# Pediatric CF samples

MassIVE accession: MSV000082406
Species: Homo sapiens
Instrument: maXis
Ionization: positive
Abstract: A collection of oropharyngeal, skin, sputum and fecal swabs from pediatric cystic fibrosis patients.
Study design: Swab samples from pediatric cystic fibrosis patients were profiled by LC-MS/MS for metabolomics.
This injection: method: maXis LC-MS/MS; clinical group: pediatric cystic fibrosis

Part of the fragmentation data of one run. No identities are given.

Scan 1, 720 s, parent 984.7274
984.7319(999)
679.4631(330)
331.2386(187)
329.2416(207)
322.2272(187)
302.2054(305)
291.2122(234)
273.1855(281)
270.7091(217)
244.1692(277)
233.1735(440)
186.1242(220)
175.1322(687)
157.1258(207)
117.0933(372)
115.0958(196)
115.0757(305)
99.0824(224)

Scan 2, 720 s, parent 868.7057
868.6999(347)
866.6776(285)
865.6833(134)
865.5984(71)
801.6144(63)
745.6246(70)
662.4922(63)
487.3781(67)
359.2618(70)
340.7464(65)
299.2574(65)
271.2664(72)
256.2297(179)
255.2325(999)
201.1328(84)
177.1095(95)
175.1323(93)
133.0854(77)

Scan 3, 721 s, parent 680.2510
367.1368(64)
366.1381(229)
365.1342(999)
338.1075(91)
337.1043(569)
283.2600(73)

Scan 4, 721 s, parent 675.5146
675.5123(596)
673.5290(121)
673.4868(68)
563.3875(86)
451.2542(53)
387.2480(47)
367.1620(40)
366.1419(62)
365.1343(999)
361.2389(56)
337.1042(709)
307.2598(45)
284.2668(56)
283.2629(639)
227.2047(46)
175.1307(73)
94.0859(43)

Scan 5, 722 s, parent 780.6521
780.6465(179)
778.6373(57)
778.5948(61)
777.6956(55)
777.6056(78)
777.5430(88)
679.4489(54)
598.4750(57)
495.3102(78)
461.2783(53)
367.2406(57)
309.2733(50)
284.2625(57)
283.2578(53)
256.2325(112)
255.2307(999)
133.0841(62)
109.0646(69)

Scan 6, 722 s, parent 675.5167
673.5150(88)
564.3846(52)
389.2242(43)
366.1366(42)
365.1346(999)
361.1921(40)
338.1121(57)
337.1045(403)
335.1799(41)
307.2544(54)
284.2650(61)
283.2604(259)
236.1283(45)
226.9536(44)

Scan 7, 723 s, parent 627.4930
627.4938(289)
625.4686(190)
624.5059(94)
372.2692(98)
371.2581(379)
370.2352(156)
347.2186(110)
344.2327(212)
343.2253(592)
325.1950(299)
319.1877(999)
283.2617(207)
263.2077(101)
179.1049(168)
164.1148(91)
157.0994(133)
151.1127(93)
95.0833(130)

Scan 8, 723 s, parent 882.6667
882.6647(999)
880.7260(179)
880.6614(298)
880.6088(154)
880.2747(317)
879.6691(147)
879.6127(149)
845.6266(102)
640.4619(89)
597.4090(110)
583.3984(100)
525.3513(189)
443.3630(92)
429.2665(113)
363.2417(111)
329.2061(106)
259.1615(95)
113.0612(145)

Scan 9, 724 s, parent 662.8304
621.4192(779)
563.3763(817)
561.3577(315)
505.3354(707)
448.2954(295)
447.2921(944)
445.2785(323)
438.7849(294)
389.2491(735)
311.2916(491)
310.2805(551)
309.2795(495)
233.1744(979)
215.1604(282)
175.1345(999)
157.1210(630)
117.0910(858)
115.0738(459)

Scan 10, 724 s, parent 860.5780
860.5727(171)
858.6559(92)
858.5966(88)
858.0850(149)
857.6504(133)
857.5928(258)
857.0786(107)
794.6105(88)
793.5963(320)
792.5909(999)
681.6252(116)
680.6265(77)
557.4127(97)
447.2943(90)
307.2629(203)
233.1740(173)
215.1660(132)
175.1339(176)

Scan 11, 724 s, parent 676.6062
674.5119(50)
673.5363(42)
673.5049(41)
366.1364(186)
365.1350(999)
338.1049(53)
337.1038(452)
283.2629(236)

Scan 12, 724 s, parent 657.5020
657.5117(159)
655.5404(66)
655.4883(164)
621.4144(48)
563.3770(55)
459.3662(69)
373.2406(48)
371.2397(46)
311.2899(118)
310.2821(126)
309.2762(999)
302.2123(51)
261.1844(47)
233.1754(59)
215.1616(70)
175.1331(157)
157.1225(70)
117.0856(60)

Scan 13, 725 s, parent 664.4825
621.4154(516)
563.3754(693)
505.3337(817)
467.3091(270)
447.2933(778)
438.2874(312)
409.2689(252)
389.2494(483)
371.2433(226)
291.2158(342)
244.1651(260)
233.1739(999)
215.1406(381)
186.1219(202)
175.1311(624)
157.1216(415)
117.0896(661)
115.0751(327)

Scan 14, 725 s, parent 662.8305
621.4174(715)
564.3790(246)
563.3723(628)
505.3343(532)
447.2940(580)
389.2494(478)
331.2088(255)
311.2914(519)
310.2780(345)
309.2773(670)
302.2050(284)
291.2146(392)
233.1734(914)
215.1443(284)
175.1332(999)
157.1230(337)
117.0911(858)
115.0749(396)

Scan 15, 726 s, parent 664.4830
621.4142(702)
563.3723(918)
505.3317(999)
447.2936(902)
438.2832(331)
409.7667(270)
409.2648(286)
389.2475(611)
291.2145(523)
273.1844(536)
244.1646(423)
233.1722(976)
215.1444(496)
186.1222(265)
175.1311(952)
157.1208(642)
117.0920(964)
115.0750(266)

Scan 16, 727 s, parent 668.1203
668.1176(999)
666.5602(378)
665.5620(891)
664.5584(501)
622.4212(309)
621.4160(583)
563.3713(538)
505.3344(708)
448.2970(316)
447.2915(889)
438.2845(517)
409.2662(383)
389.2483(678)
365.1366(352)
331.2141(368)
313.1966(360)
233.1729(676)
186.1224(587)

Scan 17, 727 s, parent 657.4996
657.5042(197)
655.4922(80)
563.3806(73)
505.3321(41)
390.2545(43)
389.2495(41)
373.2298(73)
311.2916(180)
310.2814(235)
309.2773(999)
175.1327(85)
157.1237(63)
117.0913(112)

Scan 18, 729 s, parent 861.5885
861.5933(133)
860.0557(125)
859.7184(86)
859.5693(169)
794.6257(125)
793.6019(365)
792.5907(999)
679.4751(113)
621.4929(76)
545.8594(91)
438.2513(73)
313.1974(99)
307.2569(111)
233.1732(160)
202.1759(75)
199.0941(76)
157.1216(97)
99.0835(94)

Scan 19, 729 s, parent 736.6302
736.6265(112)
734.6118(109)
453.2680(77)
325.2311(48)
300.2609(52)
297.2768(149)
283.2623(177)
275.1707(47)
272.2619(65)
256.2348(86)
255.2296(999)
247.1753(47)
211.1514(46)
175.1247(70)
158.9645(62)
146.1059(45)
127.1511(46)
121.1003(104)

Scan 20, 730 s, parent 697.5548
697.5563(999)
695.5883(279)
695.5266(179)
663.8748(71)
631.4698(81)
441.3373(73)
411.2490(141)
410.2352(72)
409.2717(124)
385.2213(91)
383.2177(92)
371.2363(75)
328.1820(74)
309.2775(103)
283.2575(83)
251.1587(69)
249.1698(76)
109.0662(78)

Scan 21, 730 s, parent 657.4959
657.5049(103)
655.5059(47)
590.5434(44)
563.3822(49)
311.2890(75)
310.2817(142)
309.2770(999)
175.1297(67)

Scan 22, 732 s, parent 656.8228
654.5212(71)
653.5101(80)
621.4164(45)
505.3269(70)
447.2847(56)
389.2484(57)
339.1040(63)
338.1030(63)
313.1938(59)
311.2891(107)
310.2831(117)
309.2772(999)
233.1756(89)
175.1323(69)
115.0802(52)

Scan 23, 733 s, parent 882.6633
882.6702(999)
880.9286(186)
880.7014(95)
880.6243(201)
880.5891(253)
880.2686(93)
737.4821(95)
699.9689(110)
681.4501(104)
497.3412(90)
491.4228(82)
400.7571(82)
311.2924(243)
308.2790(137)
264.1784(103)
227.9531(86)
212.1300(84)
168.1144(98)

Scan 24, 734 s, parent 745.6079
745.6052(999)
743.5722(86)
743.5310(50)
743.4742(31)
742.6006(80)
741.5776(30)
681.7141(34)
676.6335(31)
655.4600(31)
563.3701(38)
466.3667(38)
465.3658(122)
368.3335(31)
337.1050(41)
309.2749(46)
226.9492(50)
135.1156(31)
109.1020(30)

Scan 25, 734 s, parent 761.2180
759.5710(738)
758.5772(467)
757.5612(367)
679.4488(453)
621.4122(663)
525.3456(714)
447.2930(498)
445.2286(591)
409.2662(577)
360.2405(369)
309.2772(530)
291.2171(612)
281.2433(371)
233.1756(999)
186.1259(620)
175.1323(659)
157.1235(373)
115.0753(479)

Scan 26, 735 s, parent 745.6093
745.6082(999)
743.5798(152)
743.5319(100)
742.5865(225)
741.5854(121)
465.3708(227)
463.3571(92)
447.2931(35)
443.2871(34)
311.2967(94)
306.2762(35)
283.2604(32)
226.9466(53)
185.1508(35)
175.1324(36)
159.1178(54)
147.1168(50)
93.0686(33)

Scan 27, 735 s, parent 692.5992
690.5416(49)
689.5242(85)
668.4667(49)
668.1228(75)
667.7899(158)
667.4528(125)
666.2559(50)
435.2916(79)
411.2839(47)
411.2397(46)
409.2674(57)
301.2019(64)
297.2776(188)
283.2602(222)
267.1598(63)
256.2347(86)
255.2294(999)
209.1500(65)

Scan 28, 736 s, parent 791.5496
791.5519(779)
789.6505(520)
789.5922(688)
789.0837(250)
788.6431(227)
788.5675(259)
649.3789(232)
557.4163(247)
513.3922(613)
505.3467(238)
447.3080(250)
439.3383(215)
385.2555(285)
308.2647(420)
307.2628(999)
302.2113(232)
263.2461(209)
175.1282(238)

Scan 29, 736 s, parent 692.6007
690.6287(75)
690.5546(135)
668.7806(77)
668.4382(166)
668.1268(135)
667.7954(349)
667.4487(175)
622.5391(136)
429.7663(80)
383.2167(72)
309.2757(117)
297.2792(166)
283.2625(212)
257.2450(81)
256.2338(333)
255.2336(999)
207.1221(76)
177.1223(73)

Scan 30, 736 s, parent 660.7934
621.4186(280)
563.3732(249)
505.3365(300)
503.3256(119)
448.3005(89)
447.2928(424)
389.2503(285)
311.2943(108)
310.2822(240)
309.2782(999)
291.2150(248)
233.1752(468)
186.1244(99)
176.1372(101)
175.1322(719)
157.1215(228)
117.0916(394)
115.0747(206)

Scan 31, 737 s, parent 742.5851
742.5902(999)
740.6065(643)
740.5100(217)
739.6003(513)
739.5094(390)
705.6235(317)
687.6057(230)
676.5733(181)
425.3741(353)
397.3754(283)
323.2670(205)
269.2314(169)
224.1719(185)
217.1927(255)
215.1437(174)
195.1735(224)
189.1630(319)
157.1227(211)

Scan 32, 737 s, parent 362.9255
361.1665(69)
318.0519(61)
304.1402(61)
244.2203(60)
243.0948(199)
199.1159(42)
165.0755(69)
164.0767(133)
163.0751(999)
158.9609(51)
106.0370(149)
105.0331(537)
90.9750(44)

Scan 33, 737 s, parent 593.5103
593.5101(999)
591.4940(50)
591.3945(12)
324.2961(13)
311.1910(14)
298.2660(15)
286.2694(15)
285.2715(26)
284.2622(50)
283.2686(85)
252.8788(12)
247.1992(13)
227.1992(23)
220.1855(14)
211.0918(13)
177.1172(16)
173.0939(16)
133.0867(21)

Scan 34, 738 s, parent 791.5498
791.5386(844)
789.6154(576)
789.5616(306)
789.0588(530)
788.5695(545)
787.6199(494)
557.4241(547)
514.4026(410)
513.4104(430)
395.3030(306)
389.2522(321)
308.2671(312)
307.2611(999)
249.1107(414)
233.1743(319)
201.1607(277)
175.1330(605)
133.0961(272)

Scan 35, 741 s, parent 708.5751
708.5851(105)
640.4880(43)
366.1356(244)
365.1356(999)
362.2427(47)
361.2356(63)
226.9509(57)

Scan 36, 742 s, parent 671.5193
671.5249(666)
669.5494(83)
669.5000(220)
669.1257(312)
668.7914(428)
668.5328(79)
668.4539(849)
668.1183(924)
667.7822(999)
667.4490(149)
389.2546(76)
388.2533(301)
387.2498(845)
385.2380(133)
365.1355(124)
345.2416(132)
309.2807(177)
109.1048(90)

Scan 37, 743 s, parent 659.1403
657.5383(186)
657.4982(338)
655.5385(155)
621.4125(179)
442.3307(115)
425.3007(141)
343.2275(201)
311.2909(315)
309.2791(999)
291.2148(136)
233.1709(335)
215.1563(114)
204.1512(124)
186.1217(146)
175.1326(577)
166.1235(134)
117.0932(260)
115.0749(189)

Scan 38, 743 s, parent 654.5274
654.5346(238)
652.4316(50)
651.5519(85)
651.4581(44)
373.2396(41)
369.2390(87)
343.2224(97)
339.1113(61)
338.1056(450)
337.1039(999)
309.2742(140)

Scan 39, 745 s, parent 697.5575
697.5559(999)
695.5223(169)
686.1089(30)
627.4280(34)
425.1739(25)
413.3016(25)
411.2569(36)
387.2435(52)
385.2163(34)
383.2231(76)
354.2382(23)
307.2710(25)
267.1554(33)
256.2343(65)
255.2285(46)
247.1277(25)
183.0643(27)
137.1306(23)

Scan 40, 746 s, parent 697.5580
697.5604(999)
695.5707(228)
695.5253(117)
694.6121(45)
694.5585(53)
670.9539(35)
627.4332(33)
413.2607(37)
394.3654(27)
383.2106(54)
337.1006(37)
256.2355(31)
255.2248(66)
227.1536(31)
205.1237(31)
137.1301(30)
137.1043(58)
121.1091(30)

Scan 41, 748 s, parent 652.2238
338.1096(177)
337.1043(999)
255.2281(80)

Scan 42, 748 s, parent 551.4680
551.4619(999)
549.4909(347)
366.1462(43)
337.1096(87)
264.2709(82)
261.1072(42)
243.1397(90)
233.0799(60)
216.9931(56)
193.1195(89)
179.1471(64)
157.1022(98)
147.1189(57)
142.0847(53)
131.0895(41)
123.0767(56)
106.0717(50)
99.0465(81)

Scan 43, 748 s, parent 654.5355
654.5395(178)
652.5532(44)
651.5587(53)
371.2507(45)
369.2363(50)
343.2256(53)
338.1052(379)
337.1039(999)
317.1696(58)

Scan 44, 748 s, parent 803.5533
803.5556(999)
801.9158(190)
801.6569(196)
800.6404(319)
800.5693(188)
795.5408(265)
679.4634(487)
554.3705(253)
506.3324(167)
505.3317(299)
487.3178(246)
467.3119(222)
390.2565(314)
248.1708(165)
244.1666(206)
233.1721(401)
175.1326(419)
117.0924(228)

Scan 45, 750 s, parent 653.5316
653.5296(224)
651.5498(59)
339.1054(45)
338.1047(214)
337.1031(999)

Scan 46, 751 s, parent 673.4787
671.9510(114)
671.5200(999)
671.4514(152)
670.5297(125)
650.4167(138)
533.3152(156)
505.3391(112)
399.2308(113)
365.1362(157)
310.2787(129)
309.2796(340)
283.2616(180)
281.2473(349)
249.8347(122)
226.9515(193)
214.2375(123)
175.1323(243)
157.1266(110)

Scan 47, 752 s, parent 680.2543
677.4468(64)
495.2537(41)
447.2914(51)
389.2485(44)
367.1363(54)
366.1376(281)
365.1343(999)
338.1039(92)
337.1020(609)

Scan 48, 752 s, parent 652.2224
338.1058(174)
337.1025(999)
255.2313(56)

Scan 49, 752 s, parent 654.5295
654.5288(214)
651.5469(107)
651.4506(46)
371.2514(41)
339.1045(50)
338.1056(426)
337.1013(999)
317.1728(51)

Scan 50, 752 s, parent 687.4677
687.4672(400)
685.6434(171)
685.5459(161)
685.4321(999)
684.6423(195)
667.6373(145)
666.6469(269)
621.4125(149)
564.3815(129)
563.3751(132)
545.3842(132)
505.3289(260)
447.2929(215)
409.2634(254)
389.2456(205)
283.2611(167)
175.1305(166)
117.0892(147)

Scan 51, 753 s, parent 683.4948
681.5577(321)
679.4604(362)
667.6451(360)
666.6316(442)
663.4568(621)
563.3767(480)
505.3332(500)
447.2946(673)
366.1378(999)
365.1345(959)
338.1056(826)
337.1020(519)
302.2053(320)
291.2142(319)
233.1730(726)
175.1317(625)
157.1217(516)
117.0899(801)

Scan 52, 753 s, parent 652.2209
338.1059(212)
337.1028(999)
255.2302(77)

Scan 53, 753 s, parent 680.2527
663.4501(42)
608.3871(56)
607.3915(59)
551.3223(56)
495.2608(90)
447.2900(50)
366.1364(299)
365.1332(999)
338.1048(91)
337.1028(531)
175.1310(41)
117.0912(54)
115.0740(40)

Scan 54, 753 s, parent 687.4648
687.4665(358)
685.5425(115)
685.4320(999)
680.4697(115)
679.4574(193)
667.6386(108)
666.6437(215)
621.4210(115)
563.3646(163)
505.3323(111)
467.3061(262)
447.2914(122)
409.7690(168)
389.2529(135)
305.8676(135)
282.2792(97)
233.1719(184)
117.0927(104)

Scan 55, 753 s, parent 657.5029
657.5062(319)
655.5287(564)
654.5386(593)
653.5276(151)
371.2897(103)
348.2293(104)
345.2386(118)
345.2050(152)
343.2228(155)
343.1814(107)
337.1062(130)
317.1712(661)
311.2968(227)
310.2767(314)
309.2770(999)
283.2554(103)
177.1091(130)
157.0984(111)

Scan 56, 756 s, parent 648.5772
338.1100(110)
337.1024(999)
256.2349(70)
255.2314(426)

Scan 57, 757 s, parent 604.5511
583.9016(57)
550.4109(67)
366.1634(67)
366.1323(61)
365.1339(360)
363.2046(55)
335.1869(55)
284.2724(66)
283.2588(199)
261.1096(88)
257.2322(70)
256.2319(208)
255.2309(999)
254.2841(57)
233.1137(68)
219.1670(61)
105.0703(56)
95.0866(70)

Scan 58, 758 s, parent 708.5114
706.5792(102)
705.5566(96)
687.1375(46)
686.4820(45)
664.4650(144)
663.4571(409)
608.3951(173)
607.3843(486)
552.3273(220)
551.3296(509)
496.2662(116)
495.2614(224)
366.1364(202)
365.1348(999)
311.2957(64)
297.1645(55)
139.0751(45)
109.1033(54)

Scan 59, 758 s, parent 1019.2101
1019.2123(999)
1017.6967(226)
1017.2352(528)
1016.7325(780)
1016.2354(740)
1015.7538(107)
795.5665(102)
737.4919(133)
679.4670(162)
389.2516(150)
302.2078(235)
293.1972(132)
291.2130(117)
233.1769(226)
215.1423(158)
206.1376(107)
175.1333(235)
157.1208(147)

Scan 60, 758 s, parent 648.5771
338.1089(71)
337.1032(999)
283.2586(71)
256.2325(116)
255.2312(716)
